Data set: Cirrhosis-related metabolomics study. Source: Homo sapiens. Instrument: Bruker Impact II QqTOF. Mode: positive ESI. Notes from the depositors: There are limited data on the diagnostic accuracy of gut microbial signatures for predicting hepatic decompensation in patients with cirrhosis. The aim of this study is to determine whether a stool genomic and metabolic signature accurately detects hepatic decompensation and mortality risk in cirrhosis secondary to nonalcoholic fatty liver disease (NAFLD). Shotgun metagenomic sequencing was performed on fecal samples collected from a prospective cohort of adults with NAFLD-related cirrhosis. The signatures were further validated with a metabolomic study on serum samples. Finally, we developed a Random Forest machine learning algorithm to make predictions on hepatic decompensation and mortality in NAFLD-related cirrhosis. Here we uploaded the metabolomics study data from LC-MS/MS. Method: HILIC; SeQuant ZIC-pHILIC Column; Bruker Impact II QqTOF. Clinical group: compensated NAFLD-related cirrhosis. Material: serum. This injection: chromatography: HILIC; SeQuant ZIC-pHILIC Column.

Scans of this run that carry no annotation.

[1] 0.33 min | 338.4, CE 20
[(338.3,100); (90.1,68)]

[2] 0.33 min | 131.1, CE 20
[(86.1,100)]

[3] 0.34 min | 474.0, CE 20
[(474.0,100); (465.0,74)]

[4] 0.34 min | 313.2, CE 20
[(311.2,38); (149.0,42); (91.1,100)]

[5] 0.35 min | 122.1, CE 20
[(122.1,100)]

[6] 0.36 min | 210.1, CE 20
[(168.1,100)]

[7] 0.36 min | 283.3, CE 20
[(73.0,100)]

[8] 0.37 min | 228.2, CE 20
[(109.1,44); (95.1,100); (67.1,42)]

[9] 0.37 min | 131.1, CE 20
[(86.1,100)]

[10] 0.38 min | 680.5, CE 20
[(665.5,17); (664.5,49); (663.5,100); (607.4,25)]

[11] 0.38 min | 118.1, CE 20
[(72.1,100)]

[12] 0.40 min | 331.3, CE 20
[(149.0,34); (91.1,100)]

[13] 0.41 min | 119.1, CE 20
[(72.1,100)]

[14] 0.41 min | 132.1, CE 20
[(89.1,32); (86.1,100)]

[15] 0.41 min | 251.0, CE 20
[(251.0,46); (242.0,81); (224.0,100); (197.0,58)]

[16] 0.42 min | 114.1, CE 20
[(114.1,100); (70.1,73)]

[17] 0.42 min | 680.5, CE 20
[(665.5,13); (664.5,51); (663.5,100); (608.4,10); (607.4,24)]

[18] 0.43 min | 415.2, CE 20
[(119.1,100)]

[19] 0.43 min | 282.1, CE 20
[(73.0,100)]

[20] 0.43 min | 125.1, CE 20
[(125.1,100)]

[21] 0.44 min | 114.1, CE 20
[(114.1,100); (70.1,73)]

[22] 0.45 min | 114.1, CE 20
[(114.1,85); (70.1,100)]

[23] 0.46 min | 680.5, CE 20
[(664.5,53); (663.5,100); (607.4,18)]

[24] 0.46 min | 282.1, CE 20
[(282.1,100); (73.0,63)]

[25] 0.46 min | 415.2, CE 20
[(119.1,100)]

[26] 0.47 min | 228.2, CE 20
[(109.1,93); (95.1,100); (67.1,79)]

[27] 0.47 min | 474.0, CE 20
[(474.0,100)]

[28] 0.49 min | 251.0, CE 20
[(251.0,47); (242.0,96); (224.0,100); (197.0,48)]

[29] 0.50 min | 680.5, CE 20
[(665.5,10); (664.5,38); (663.5,100); (608.4,10); (607.4,25)]

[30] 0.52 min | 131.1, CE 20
[(89.1,26); (86.1,100)]

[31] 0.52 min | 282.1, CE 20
[(282.1,100); (73.0,91)]

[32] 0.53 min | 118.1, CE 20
[(72.1,100); (70.1,14)]

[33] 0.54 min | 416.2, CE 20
[(119.1,100)]

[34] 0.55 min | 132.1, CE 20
[(89.1,33); (86.1,100)]

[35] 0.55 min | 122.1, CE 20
[(122.1,100)]

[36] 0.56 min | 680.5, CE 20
[(665.5,10); (664.5,58); (663.5,100); (608.4,11); (607.4,24)]

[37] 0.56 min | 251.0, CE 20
[(251.0,51); (242.0,90); (224.0,100); (197.0,44)]

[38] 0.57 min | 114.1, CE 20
[(114.1,37); (114.1,100); (70.1,71)]

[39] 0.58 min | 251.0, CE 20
[(251.0,45); (242.0,86); (224.0,100); (197.0,63)]

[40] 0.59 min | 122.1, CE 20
[(122.1,100)]

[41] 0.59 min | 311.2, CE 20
[(311.2,36); (149.0,23); (91.1,100)]

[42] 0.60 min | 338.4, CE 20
[(338.3,100); (90.1,89)]

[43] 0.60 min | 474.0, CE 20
[(474.0,100); (465.0,97)]

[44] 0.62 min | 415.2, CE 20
[(119.1,100)]

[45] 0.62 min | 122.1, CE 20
[(122.1,100)]

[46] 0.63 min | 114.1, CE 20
[(114.1,52); (114.1,84); (70.1,100)]

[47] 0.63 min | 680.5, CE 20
[(665.5,11); (664.5,43); (663.5,100); (607.4,20)]

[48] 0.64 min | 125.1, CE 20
[(125.1,100); (84.0,55)]

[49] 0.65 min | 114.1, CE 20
[(114.1,100); (70.1,89)]

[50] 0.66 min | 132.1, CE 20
[(86.1,100)]

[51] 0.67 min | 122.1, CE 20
[(122.1,100)]

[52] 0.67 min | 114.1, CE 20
[(114.1,51); (114.1,85); (70.1,100)]

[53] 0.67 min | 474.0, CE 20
[(474.0,100)]

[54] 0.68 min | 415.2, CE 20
[(119.1,100)]

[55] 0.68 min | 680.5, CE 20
[(665.5,16); (664.5,49); (663.5,100); (607.4,24)]

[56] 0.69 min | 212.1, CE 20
[(212.1,100)]

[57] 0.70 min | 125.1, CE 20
[(125.1,100)]

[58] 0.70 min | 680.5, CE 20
[(665.5,17); (664.5,55); (663.5,100); (608.4,13); (607.4,26)]

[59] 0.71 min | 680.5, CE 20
[(665.5,15); (664.5,53); (663.5,100); (608.4,11); (607.4,18)]

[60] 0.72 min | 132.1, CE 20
[(86.1,100)]
